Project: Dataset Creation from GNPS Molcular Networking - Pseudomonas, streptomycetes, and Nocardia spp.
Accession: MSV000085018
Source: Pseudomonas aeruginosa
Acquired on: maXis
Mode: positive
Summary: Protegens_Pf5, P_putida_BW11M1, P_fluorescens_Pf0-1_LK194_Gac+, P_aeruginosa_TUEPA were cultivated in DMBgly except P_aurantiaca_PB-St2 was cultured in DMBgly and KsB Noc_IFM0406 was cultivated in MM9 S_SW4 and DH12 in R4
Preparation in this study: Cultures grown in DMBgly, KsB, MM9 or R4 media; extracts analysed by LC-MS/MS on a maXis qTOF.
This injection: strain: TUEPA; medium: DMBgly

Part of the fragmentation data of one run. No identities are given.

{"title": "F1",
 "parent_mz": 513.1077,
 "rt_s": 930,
 "mass_to_charge": [128.053,163.033,172.043,173.050,206.031,308.086,309.089,334.068,335.076,336.078],
 "ab": [11,19,100,49,11,53,10,48,58,11]}

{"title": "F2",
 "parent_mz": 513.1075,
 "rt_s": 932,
 "mass_to_charge": [128.053,163.033,172.043,173.050,206.031,308.086,309.089,334.068,335.076,336.078],
 "ab": [12,19,100,48,11,56,10,49,59,11]}

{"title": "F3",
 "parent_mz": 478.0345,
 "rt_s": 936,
 "mass_to_charge": [202.020,217.043,218.047,219.040,275.031,478.035],
 "ab": [1,51,7,2,1,100]}

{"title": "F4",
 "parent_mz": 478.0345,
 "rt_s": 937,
 "mass_to_charge": [202.020,217.043,218.047,219.039,275.032,276.015,289.010,478.036],
 "ab": [1,52,6,2,1,1,1,100]}

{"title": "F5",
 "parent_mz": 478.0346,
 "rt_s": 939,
 "mass_to_charge": [202.020,217.043,218.047,219.039,275.031,289.010,296.118,307.055,358.997,478.036],
 "ab": [1,55,7,2,1,1,1,1,1,100]}

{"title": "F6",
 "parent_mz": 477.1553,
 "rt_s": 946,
 "mass_to_charge": [217.043,294.103,295.110,296.119,297.122,413.140,441.135,442.138,459.146,460.149],
 "ab": [9,5,6,100,22,3,19,8,7,3]}

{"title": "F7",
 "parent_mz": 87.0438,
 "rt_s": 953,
 "mass_to_charge": [55.934,56.964,67.002,70.065,71.943,72.937,81.937,82.980,84.961,87.044],
 "ab": [3,7,3,18,5,19,9,6,4,100]}

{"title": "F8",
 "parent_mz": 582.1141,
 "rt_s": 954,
 "mass_to_charge": [287.015,289.010,290.012,293.004,300.001,301.008,307.020,333.989,334.992,335.986],
 "ab": [6,100,17,8,11,7,17,82,16,8]}

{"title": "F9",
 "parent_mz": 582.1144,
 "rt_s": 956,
 "mass_to_charge": [274.994,289.010,290.012,293.005,300.002,301.008,307.020,333.990,334.992,335.986],
 "ab": [5,100,17,7,12,6,17,92,16,8]}

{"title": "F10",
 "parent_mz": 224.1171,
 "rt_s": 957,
 "mass_to_charge": [87.044,88.047,89.060,120.045,178.032,201.080,206.028,208.043,217.075,219.091],
 "ab": [100,7,3,8,10,12,13,15,4,19]}

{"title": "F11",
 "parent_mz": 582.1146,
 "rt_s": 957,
 "mass_to_charge": [274.994,289.010,290.013,293.005,300.002,301.009,307.020,333.989,334.992,335.987],
 "ab": [5,100,17,8,12,7,17,91,17,9]}

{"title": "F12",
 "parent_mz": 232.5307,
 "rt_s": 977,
 "mass_to_charge": [120.044,137.006,173.013,190.032,191.039,211.023,217.043,219.036,219.989,225.020],
 "ab": [61,100,36,64,22,23,48,50,27,48]}
